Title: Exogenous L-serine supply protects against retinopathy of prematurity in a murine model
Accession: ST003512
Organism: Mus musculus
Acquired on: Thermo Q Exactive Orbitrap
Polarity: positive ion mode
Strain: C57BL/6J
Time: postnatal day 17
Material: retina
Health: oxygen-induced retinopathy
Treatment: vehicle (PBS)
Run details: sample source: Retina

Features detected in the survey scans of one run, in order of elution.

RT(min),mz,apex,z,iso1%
16.42,307.0266,2.5e4,-,-
16.44,128.9534,7.1e4,-,-
16.44,220.9248,4.8e4,-,-
16.44,240.0002,2.2e4,-,-
16.46,281.0475,1.4e5,-,-
16.46,103.9555,8.5e4,-,-
16.46,89.1078,2.9e4,-,-
16.49,225.1260,7.0e4,-,-
16.49,254.9380,2.6e4,-,-
16.49,145.0129,2.2e4,-,-
16.53,177.0865,2.9e4,-,-
16.58,262.0498,2.4e5,-,-
16.58,197.9878,2.2e5,-,-
16.61,103.9554,9.3e4,-,-
16.63,340.8645,4.9e4,-,-
16.63,307.9450,2.3e4,-,-
16.65,514.8574,1.1e5,-,-
16.65,335.9090,1.0e5,-,-
16.65,274.9584,8.3e4,-,-
16.65,519.8127,6.7e4,-,-
16.65,278.8612,6.2e4,-,-
16.65,497.8308,5.9e4,-,-
16.65,284.2939,5.0e4,-,-
16.65,338.3406,4.6e4,1,32
16.65,524.7681,4.1e4,-,-
16.65,319.8787,4.1e4,-,-
16.65,502.7860,3.1e4,-,-
16.67,279.9138,3.4e4,-,-
16.67,340.0269,2.5e4,-,-
16.72,131.1177,9.6e4,-,-
16.72,190.0604,2.6e4,-,-
16.74,360.9051,4.0e4,-,-
16.81,300.8431,4.4e4,-,-
16.81,228.1448,2.3e4,-,-
16.83,284.8692,2.0e5,-,-
16.90,306.8510,3.3e4,-,-
16.90,145.0137,2.4e4,-,-
16.99,215.0155,2.7e4,-,-
17.03,103.9554,9.0e4,-,-
17.10,336.9141,3.6e4,-,-
17.17,105.9536,4.1e4,-,-
17.22,103.9554,8.9e4,-,-
17.26,145.0136,2.5e4,-,-
17.33,103.9555,9.7e4,-,-
17.35,90.0917,1.7e5,-,-
17.38,144.9503,2.6e4,-,-
17.40,103.9554,9.2e4,-,-
17.40,188.1150,6.3e4,2,21
17.42,375.2228,3.6e4,-,-
17.47,145.0136,2.6e4,-,-
17.47,117.1023,2.4e4,-,-
17.49,103.9554,9.6e4,-,-
17.49,102.1280,9.0e4,-,-
17.59,139.0176,1.2e5,-,-
17.59,164.0733,3.3e4,-,-
17.61,145.0142,2.3e4,-,-
17.63,116.0020,2.8e4,-,-
17.70,144.9504,2.7e4,-,-
17.75,263.0818,2.7e4,-,-
17.79,103.9554,9.8e4,-,-
17.86,164.1277,5.2e4,-,-
17.86,276.9198,2.4e4,-,-
17.93,198.9427,3.1e4,-,-
17.95,123.0552,1.0e5,-,-
17.95,247.1078,3.6e4,-,-
17.98,74.0718,8.8e4,-,-
17.98,255.0965,4.4e4,1,13
18.00,104.1259,3.5e4,-,-
18.02,104.0879,9.0e4,-,-
18.05,104.1262,1.3e5,-,-
18.16,142.9478,4.3e4,-,-
18.18,105.1040,2.0e5,-,-
18.22,104.1648,7.3e4,-,-
18.22,104.0499,3.2e4,-,-
18.22,88.4575,2.7e4,-,-
18.24,105.1296,4.9e4,-,-
18.24,104.4026,4.1e4,-,-
18.24,78.3567,2.6e4,-,-
18.27,84.6768,3.3e4,-,-
18.29,233.9141,2.4e5,-,-
18.29,235.9122,2.1e5,-,-
18.29,235.0600,3.4e4,-,-
18.29,145.9788,2.3e4,-,-
18.29,144.0472,2.3e4,-,-
18.29,353.8329,2.2e4,-,-
18.31,224.1304,6.8e4,-,-
18.31,473.1003,5.5e4,-,-
18.31,237.9104,4.9e4,-,-
18.31,100.6450,2.8e4,-,-
18.31,144.9502,2.7e4,-,-
18.31,221.8527,2.5e4,-,-
18.33,103.8122,5.0e4,-,-
18.33,104.4030,4.6e4,-,-
18.33,78.3569,3.4e4,-,-
18.33,84.6762,3.4e4,-,-
18.33,69.8924,2.9e4,-,-
18.33,115.5364,2.4e4,-,-
18.33,574.7463,2.3e4,-,-
18.35,105.9536,6.8e4,-,-
18.35,147.0103,6.7e4,-,-
18.35,451.1179,5.7e4,-,-
18.35,122.0711,5.6e4,-,-
18.35,88.4564,2.6e4,-,-
18.37,133.9946,2.9e4,-,-
18.37,182.0837,2.8e4,-,-
18.37,221.8510,2.3e4,-,-
18.37,275.9270,2.2e4,-,-
18.39,265.1108,1.2e5,-,-
18.39,88.4578,3.0e4,-,-
18.39,84.6753,2.8e4,-,-
18.39,157.2579,2.2e4,-,-
18.41,152.0912,3.7e4,-,-
18.46,277.0884,2.5e4,-,-
18.48,104.1181,8.0e4,-,-
18.52,123.0402,4.8e4,-,-
18.52,91.0294,2.6e4,-,-
18.54,349.0734,3.4e4,-,-
18.54,145.1079,2.2e4,-,-
18.63,103.9554,6.3e4,-,-
18.65,104.0710,6.2e4,-,-
18.70,145.0133,2.4e4,-,-
18.72,104.0873,2.5e5,-,-
18.74,104.0710,1.3e5,-,-
18.74,103.9553,6.5e4,-,-
18.74,87.0445,3.8e4,-,-
18.74,126.0217,3.7e4,-,-
18.74,147.0759,3.0e4,-,-
18.78,337.8980,8.8e4,-,-
18.78,342.8534,3.2e4,-,-
18.78,221.1487,2.5e4,-,-
18.85,97.9916,2.0e5,-,-
18.88,104.1261,2.0e5,1,6
18.90,109.0761,1.0e5,-,-
18.94,104.0888,7.3e4,-,-
18.97,126.1024,1.9e5,1,6
18.97,104.0881,1.4e5,-,-
18.97,91.0294,2.4e4,-,-
19.01,118.0862,6.9e4,-,-
19.06,104.1262,1.4e5,-,-
19.17,104.0883,9.0e4,-,-
19.19,105.9535,2.9e4,-,-
19.22,104.1271,2.7e4,-,-
19.24,103.9554,5.9e4,-,-
19.26,104.1258,6.1e4,1,8
19.36,104.0710,1.1e5,-,-
19.38,120.1018,9.7e4,-,-
19.49,103.9553,5.1e4,-,-
19.56,104.0875,5.1e4,-,-
19.70,714.7233,2.4e4,-,-
19.72,86.1112,4.7e4,-,-
19.75,86.0821,4.3e4,-,-
19.84,162.1119,9.1e4,-,-
19.84,87.0444,6.7e4,-,-
19.84,104.0882,5.2e4,-,-
19.84,126.0218,4.6e4,-,-
19.84,104.1268,3.8e4,-,-
19.84,147.0760,3.3e4,-,-
19.88,87.1001,2.4e5,-,-
19.91,263.0368,6.5e4,1,8
19.91,307.0265,3.1e4,-,-
19.95,199.0082,5.7e4,-,-
19.95,86.0825,4.7e4,-,-
19.98,281.0473,1.5e5,-,-
19.98,174.9719,5.0e4,-,-
19.98,116.0819,3.6e4,-,-
20.00,105.9536,3.6e4,-,-
20.02,86.1115,4.3e4,-,-
20.09,240.0000,3.0e4,-,-
20.16,253.9450,2.4e4,-,-
20.19,120.0475,9.2e4,-,-
20.19,103.9554,7.4e4,-,-
20.19,297.0212,3.7e4,-,-
20.19,254.9743,3.6e4,-,-
20.19,316.9776,3.0e4,-,-
20.32,145.0132,2.2e4,-,-
20.49,70.0657,1.8e5,1,4
20.49,155.0786,3.8e4,-,-
20.51,76.0762,6.1e4,-,-
20.51,144.9505,2.3e4,-,-
20.53,103.9554,7.6e4,-,-
20.53,105.9535,3.2e4,-,-
20.58,168.0683,2.0e5,-,-
20.60,138.0578,6.3e4,-,-
20.65,144.9500,2.3e4,-,-
20.74,96.9576,3.2e4,-,-
20.76,220.9246,4.7e4,-,-
20.81,103.9554,7.3e4,-,-
20.88,189.1340,8.4e4,1,7
20.88,112.0870,3.8e4,-,-
21.02,95.0607,2.5e4,-,-
21.04,103.9554,7.5e4,-,-
21.04,145.0138,2.4e4,-,-
21.11,218.9357,3.2e4,-,-
21.11,264.9538,2.2e4,-,-
21.13,278.9022,3.3e4,-,-
21.15,300.8841,2.4e4,-,-
21.18,105.9536,3.6e4,-,-
21.29,103.9555,8.3e4,-,-
21.29,162.9286,3.8e4,-,-
21.31,202.9209,5.5e4,-,-
